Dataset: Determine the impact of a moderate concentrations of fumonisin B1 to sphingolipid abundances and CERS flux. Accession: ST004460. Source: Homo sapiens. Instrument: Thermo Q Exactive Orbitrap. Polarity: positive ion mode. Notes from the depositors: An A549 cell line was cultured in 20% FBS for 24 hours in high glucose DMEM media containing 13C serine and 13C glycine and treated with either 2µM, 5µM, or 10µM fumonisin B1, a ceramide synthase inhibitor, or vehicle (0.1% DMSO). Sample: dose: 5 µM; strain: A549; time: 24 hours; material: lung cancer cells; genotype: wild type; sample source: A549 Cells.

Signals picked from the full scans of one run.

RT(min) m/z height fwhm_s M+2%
12.14 1504.173 1.7e6 5 97
12.14 1585.198 1.6e6 11 -
12.14 1506.090 9.6e5 5 -
12.14 818.569 9.3e5 11 -
12.14 1479.158 8.1e5 5 -
12.14 808.517 7.2e5 3 -
12.14 647.422 5.4e5 3 -
12.14 1535.086 5.1e5 5 -
12.14 1492.166 3.1e5 5 -
12.15 1508.099 1.3e6 4 -
12.15 1607.174 7.2e5 7 -
12.15 771.637 5.9e5 7 -
12.15 583.509 4.4e5 6 -
12.15 1483.095 3.7e5 4 -
12.16 1604.159 9.1e5 8 100
12.16 1502.109 8.6e5 4 -
12.16 1545.106 5.8e5 4 56
12.16 715.547 5.2e5 8 -
12.16 612.182 4.7e5 10 -
12.16 846.598 3.8e5 3 -
12.17 1446.086 5.4e5 9 -
12.17 1466.148 3.3e5 4 -
12.17 635.540 2.6e5 4 -
12.18 886.633 1.5e6 6 -
12.18 1648.221 6.4e5 9 -
12.18 1563.156 5.2e5 5 -
12.18 865.805 4.6e5 4 -
12.18 1507.187 1.3e6 6 -
12.18 1480.168 1.0e6 6 -
12.18 714.543 9.4e5 10 -
12.18 1586.206 8.5e5 6 58
12.18 1564.117 8.2e5 8 -
12.18 559.517 6.4e5 7 -
12.18 1524.182 6.4e5 5 -
12.18 1440.170 3.4e5 4 -
12.19 1565.225 1.6e6 5 54
12.19 1562.201 1.3e6 10 -
12.19 1494.184 9.8e5 4 35
12.19 806.606 8.3e5 11 -
12.19 1508.146 5.8e5 6 -
12.19 1625.224 4.7e5 7 -
12.19 1512.953 3.6e5 4 -
12.20 1553.227 1.6e6 4 46
12.20 1558.260 1.1e6 3 -
12.20 1499.215 9.9e5 4 -
12.20 1615.242 7.9e5 4 73
12.20 816.551 7.6e5 4 -
12.20 1611.212 7.6e5 4 -
12.20 1542.145 7.3e5 4 -
12.20 1497.154 6.6e5 7 -
12.20 1649.228 4.8e5 7 -
12.20 799.545 3.7e5 7 -
12.21 1511.179 1.1e6 2 51
12.21 1539.210 1.1e6 5 58
12.21 801.648 1.0e6 6 -
12.21 802.651 8.8e5 4 -
12.21 1530.187 8.8e5 7 -
12.21 754.536 8.0e5 9 -
12.21 1503.112 7.5e5 7 -
12.21 817.589 6.9e5 7 -
12.21 1536.138 4.5e5 3 -
12.21 1517.216 4.3e5 3 -
12.21 790.573 4.2e5 7 -
12.21 1465.177 4.0e5 3 -
12.22 653.551 1.9e6 6 -
12.22 1556.202 8.9e5 10 -
12.22 1592.245 8.2e5 4 -
12.22 678.545 7.7e5 5 -
12.22 1500.139 5.7e5 5 -
12.22 536.166 4.2e5 5 -
12.22 1642.262 4.1e5 5 -
12.23 1481.171 1.8e6 5 -
12.23 1488.136 1.2e6 10 -
12.23 1471.093 9.7e5 6 -
12.23 1499.118 5.4e5 7 -
12.23 1422.127 4.8e5 4 -
12.23 1461.107 4.6e5 7 -
12.23 1604.245 3.7e5 2 -
12.23 1452.078 3.7e5 6 -
12.24 764.560 1.8e6 7 -
12.24 1531.190 1.3e6 6 -
12.24 1476.137 1.2e6 5 79
12.24 1428.080 1.2e6 4 57
12.24 1518.185 9.5e5 4 -
12.24 1523.220 7.6e5 6 96
12.24 1484.101 4.7e5 9 -
12.24 954.840 4.2e5 6 -
12.24 1554.184 3.4e5 4 -
12.25 568.297 1.9e6 434 -
12.25 1489.139 1.8e6 6 -
12.25 1439.123 9.5e5 5 55
12.25 646.582 9.3e5 4 -
12.25 1582.214 5.9e5 7 -
12.25 1555.189 5.7e5 4 -
12.25 371.315 5.2e5 12 -
12.25 1470.131 3.7e5 4 -
12.25 704.633 3.6e5 5 -
12.25 835.488 2.9e5 6 -
12.25 1472.100 1.6e6 6 59
12.25 828.642 1.5e6 5 -
12.25 822.755 1.5e6 14 -
12.25 1462.121 1.4e6 5 76
12.25 1636.617 1.4e6 3 -
12.25 1454.095 1.3e6 6 77
12.25 902.817 1.2e6 16 -
12.25 1490.189 1.1e6 4 -
12.25 696.650 1.1e6 6 -
12.25 364.261 1.1e6 5 -
12.25 1557.205 7.9e5 10 -
12.25 1447.092 6.0e5 4 -
12.25 1633.606 5.1e5 3 -
12.25 1502.153 4.9e5 8 -
12.25 782.547 4.5e5 3 -
12.25 796.299 3.8e5 2 -
12.26 797.653 1.5e6 6 26
12.26 1532.199 1.4e6 9 -
12.26 376.395 1.2e6 12 -
12.26 1446.130 1.1e6 5 -
12.26 339.289 1.0e6 4 -
12.26 1520.200 9.7e5 5 -
12.26 1619.593 9.0e5 5 -
12.26 808.621 8.2e5 7 -
12.26 1641.572 6.5e5 4 -
12.26 563.576 6.1e5 6 -
12.26 462.298 6.0e5 5 -
12.26 1434.092 5.9e5 5 -
12.26 1576.250 5.4e5 4 -
12.26 874.632 4.5e5 8 -
12.26 1757.542 4.5e5 3 -
12.26 730.539 3.5e5 4 -
12.26 844.623 3.3e5 3 -
12.26 807.572 3.3e5 6 -
12.27 699.678 1.9e6 13 -
12.27 884.615 1.4e6 6 -
12.27 827.664 1.3e6 7 -
12.27 802.576 8.4e5 5 -
12.27 846.622 8.4e5 8 -
12.27 596.470 6.8e5 2 -
12.27 780.552 6.2e5 8 -
12.27 1479.101 5.9e5 8 -
12.28 1503.155 5.4e5 6 -
12.28 864.802 4.9e5 21 -
12.28 1022.818 4.7e5 12 -
12.28 489.415 4.2e5 15 -
12.29 1221.347 9.5e5 4 63
12.29 503.431 5.6e5 10 -
12.29 1496.958 5.4e5 4 -
12.29 1472.143 4.4e5 3 -
12.30 705.564 1.4e6 4 -
12.30 706.567 1.1e6 5 -
12.30 1220.347 6.5e5 4 -
12.30 1513.986 4.7e5 4 -
12.30 564.543 4.7e5 3 -
12.31 772.612 1.8e6 5 -
12.31 617.551 1.0e6 8 -
12.31 828.667 7.1e5 9 -
12.31 850.572 5.6e5 9 -
12.31 1546.217 5.0e5 4 -
12.31 949.806 4.4e5 14 -
12.31 872.771 3.8e5 4 -
12.32 1558.216 1.4e6 7 -
12.32 733.594 9.7e5 7 -
12.32 784.561 9.0e5 4 -
12.32 1478.096 6.4e5 10 -
12.32 1497.960 3.7e5 6 -
12.32 1612.224 3.2e5 5 -
12.32 704.560 2.0e6 4 -
12.32 849.633 1.4e6 10 -
12.32 912.648 1.4e6 5 -
12.32 563.540 1.0e6 6 -
12.32 1474.157 5.7e5 7 -
12.32 692.634 5.4e5 15 -
12.32 1588.168 5.3e5 8 -
12.32 1733.600 4.9e5 3 -
12.32 1465.138 4.5e5 15 -
12.32 930.848 4.2e5 4 -
12.32 781.620 4.1e5 4 -
12.32 1625.230 3.6e5 4 -
12.32 1431.098 3.2e5 4 -
12.32 563.551 3.0e5 3 -
12.33 635.540 1.3e6 4 -
12.33 1523.168 7.6e5 5 -
12.33 875.649 7.6e5 8 -
12.33 1544.726 6.8e5 4 -
12.33 548.540 5.8e5 3 -
12.33 661.614 4.8e5 12 -
12.33 767.541 3.1e5 4 -
12.34 1409.055 1.5e6 5 44
12.34 1475.064 8.9e5 4 -
12.34 1423.032 6.0e5 4 -
12.34 1431.036 4.7e5 2 -
12.34 1434.056 3.3e5 2 -
12.35 896.294 1.9e6 5 -
12.35 587.540 1.7e6 7 -
12.35 1508.200 1.5e6 5 56
12.35 799.544 1.1e6 5 -
12.35 1574.210 1.0e6 5 -
12.35 1475.164 7.2e5 4 -
12.35 1536.759 7.1e5 4 -
12.35 756.635 7.0e5 6 -
12.35 1598.209 4.3e5 3 -
12.35 1463.065 4.1e5 4 -
12.35 496.243 3.7e5 4 -
12.35 1567.184 3.7e5 3 -
12.36 1490.153 1.2e6 4 36
12.36 1564.167 9.0e5 9 -
12.36 767.632 7.7e5 6 -
12.36 1447.032 6.8e5 4 90
12.36 1546.117 6.0e5 5 103
12.36 1563.216 5.3e5 4 -
12.36 742.537 4.9e5 3 -
12.36 1562.150 4.6e5 8 -
12.36 1552.169 3.7e5 7 -
12.37 327.078 1.7e6 5 -
12.37 579.535 1.6e6 4 -
12.37 1524.197 1.6e6 4 48
12.37 800.557 1.1e6 7 -
12.37 708.512 1.0e6 6 -
12.37 1476.070 1.0e6 4 -
12.37 383.141 8.6e5 4 -
12.37 1553.786 7.7e5 4 -
12.37 1134.789 5.3e5 5 -
12.37 1538.767 4.9e5 3 -
12.38 740.560 1.7e6 8 -
12.38 1538.153 1.6e6 5 -
12.38 701.410 1.5e6 6 -
12.38 816.692 1.3e6 6 -
12.38 1528.110 1.3e6 4 66
12.38 1498.159 1.2e6 10 46
12.38 816.588 1.1e6 7 -
12.38 1536.135 9.1e5 7 -
12.38 1457.054 8.4e5 2 -
12.38 789.666 6.6e5 2 -
12.38 1363.858 6.4e5 3 -
12.38 703.575 5.1e5 18 -
12.38 1501.079 3.7e5 5 -
12.39 1513.141 1.2e6 4 -
12.39 1534.215 9.8e5 8 -
12.39 1424.036 5.7e5 5 -
12.39 484.283 5.0e5 7 -
12.39 1480.111 1.9e6 4 66
12.39 523.473 1.8e6 5 -
12.39 1415.008 1.1e6 4 90
12.39 1526.093 7.3e5 4 -
12.39 1520.103 6.8e5 11 -
12.39 910.631 3.5e5 8 -
12.40 558.510 1.2e6 4 -
12.40 392.292 1.2e6 5 -
12.40 820.587 1.1e6 7 -
12.40 1435.070 8.0e5 5 -
12.40 841.642 7.8e5 6 -
12.40 817.695 6.8e5 4 -
12.40 361.274 6.8e5 4 -
12.40 796.523 4.8e5 3 -
12.40 846.600 4.4e5 13 -
12.41 1512.138 9.6e5 6 -
12.41 1546.263 7.6e5 4 61
12.41 793.703 6.6e5 5 -
12.41 1285.045 4.8e5 3 -
12.41 563.465 3.1e5 2 -
12.42 1262.059 9.4e5 4 -
12.42 784.622 9.0e5 7 -
12.42 1590.183 7.6e5 8 75
12.42 624.237 7.4e5 4 -
12.42 1524.178 7.3e5 2 -
12.43 860.615 1.5e6 7 -
12.43 532.440 1.2e6 4 -
12.43 563.589 9.8e5 3 -
12.43 810.315 6.4e5 2 -
12.43 1583.222 4.9e5 6 -
12.43 1473.048 4.3e5 4 -
12.43 738.544 4.1e5 4 -
12.43 938.664 3.2e5 8 -
12.44 850.633 1.6e6 14 -
12.44 1522.118 1.6e6 6 -
12.44 621.593 1.2e6 5 -
12.44 580.594 1.1e6 4 -
12.44 807.635 6.1e5 8 -
12.44 1387.221 4.4e5 4 -
12.45 515.413 1.0e6 4 -
12.45 598.604 5.2e5 4 -
12.45 888.327 4.8e5 3 -
12.45 1533.162 4.8e5 4 -
12.45 1600.225 1.6e6 6 -
12.45 590.570 9.2e5 4 -
12.45 1475.126 6.4e5 4 69
12.45 794.557 5.2e5 3 -
12.45 1608.233 4.5e5 5 -
12.45 1519.185 3.1e5 7 -
12.46 1550.211 1.9e6 6 50
12.46 1516.125 1.8e6 5 -
12.46 1584.236 1.4e6 5 52
12.46 1598.209 8.5e5 6 -
12.46 1575.214 7.9e5 8 -
12.46 1508.162 6.6e5 6 88
12.46 828.639 6.4e5 12 -
12.47 1560.234 1.2e6 6 -
12.47 1626.242 9.5e5 7 70
12.47 892.603 4.1e5 6 -
12.47 1624.225 3.5e5 8 -
12.47 811.101 3.1e5 5 -
12.47 1610.242 2.5e5 4 -
12.48 589.567 1.9e6 5 -
12.48 613.556 1.3e6 6 -
12.48 1556.160 1.2e6 6 -
12.48 757.585 1.1e6 6 -
12.48 846.670 4.5e5 5 -
12.49 1566.184 1.3e6 7 86
12.49 1548.192 1.2e6 6 -
12.49 1526.144 1.1e6 6 -
12.49 1514.112 9.4e5 5 -
12.49 637.556 7.5e5 10 -
12.49 751.525 4.7e5 5 -
12.49 1464.131 4.5e5 4 -
12.49 894.782 4.4e5 3 -
12.49 1587.209 4.1e5 10 -
12.49 1193.412 3.2e5 4 -
12.49 378.212 3.1e5 10 -
12.50 1506.143 4.9e5 3 -
12.50 784.527 4.7e5 4 -
12.50 1609.235 4.5e5 5 -
12.50 1505.173 4.4e5 5 -
12.50 781.639 3.6e5 7 -
12.50 756.553 2.4e5 17 -
12.51 815.663 8.2e5 9 -
12.51 1584.188 6.6e5 7 80
12.51 1544.151 5.8e5 5 -
12.51 818.568 4.1e5 15 -
12.51 1523.174 2.3e5 5 -
12.52 827.636 1.6e6 15 -
12.52 827.576 1.4e6 8 -
12.52 655.566 1.1e6 5 -
12.52 1599.212 6.8e5 5 -
12.52 743.654 6.7e5 19 -
12.52 973.806 5.2e5 24 -
12.52 1521.155 5.1e5 10 -
12.52 893.779 5.1e5 7 -
12.52 1564.219 4.5e5 6 -
12.52 1652.256 3.6e5 7 -
12.52 1557.231 3.0e5 3 -
12.52 1599.280 6.5e5 4 95
12.52 575.540 3.9e5 6 -
12.52 1528.157 3.9e5 7 -
12.52 736.577 3.4e5 13 -
12.52 551.495 2.1e5 6 -
12.53 759.610 1.4e6 13 -
12.53 876.649 6.8e5 5 -
12.53 988.730 5.0e5 4 -
12.53 738.543 3.1e5 7 -
12.54 392.192 8.9e5 334 -
12.54 766.539 3.1e5 23 -
12.54 1552.163 2.5e5 3 -
12.55 1561.194 1.3e6 10 59
12.55 761.654 1.3e6 6 94
12.55 802.349 1.0e6 4 -
12.55 639.571 3.4e5 3 -
12.55 1653.262 3.0e5 4 -
12.55 633.573 2.9e5 7 -
12.55 845.623 2.7e5 6 -
12.55 775.322 2.4e5 10 -
12.55 819.376 2.4e5 4 -
12.56 780.592 1.8e6 4 42
12.56 766.575 1.8e6 13 -
12.56 835.658 1.4e6 9 -
12.56 1276.355 9.6e5 8 -
12.56 1582.174 2.3e5 5 -
12.56 1478.086 1.8e5 5 -
12.57 742.651 1.1e6 20 -
12.57 846.638 4.3e5 13 -
12.57 749.616 1.8e5 4 -
12.58 952.834 1.9e6 27 -
12.58 834.655 1.4e6 8 -
12.58 577.520 6.8e5 22 -
12.58 844.619 4.8e5 7 -
12.58 766.693 4.1e5 12 -
12.58 752.640 3.8e5 6 -
12.58 980.866 3.7e5 20 -
12.58 831.664 3.4e5 5 -
12.58 820.588 3.2e5 2 -
12.58 737.585 2.6e5 6 -
12.58 974.809 2.4e5 11 -
12.59 794.569 1.8e6 8 -
12.59 589.480 6.5e5 8 -
12.59 1629.261 5.2e5 5 -
12.59 578.660 2.7e5 6 -
12.59 623.504 2.5e5 6 -
12.59 852.589 8.5e5 7 -
12.59 643.567 4.1e5 4 -
12.59 972.735 3.1e5 3 -
12.59 851.781 2.9e5 24 -
12.59 828.693 2.0e5 3 -
12.60 658.541 1.2e6 5 -
12.60 833.702 7.7e5 6 -
12.60 958.881 3.7e5 22 -
12.60 743.579 3.1e5 11 -
12.61 982.272 1.7e6 4 -
12.61 925.797 6.1e5 12 -
12.61 1020.348 5.3e5 4 -
12.61 313.274 4.6e5 9 -
12.61 641.515 3.9e5 6 -
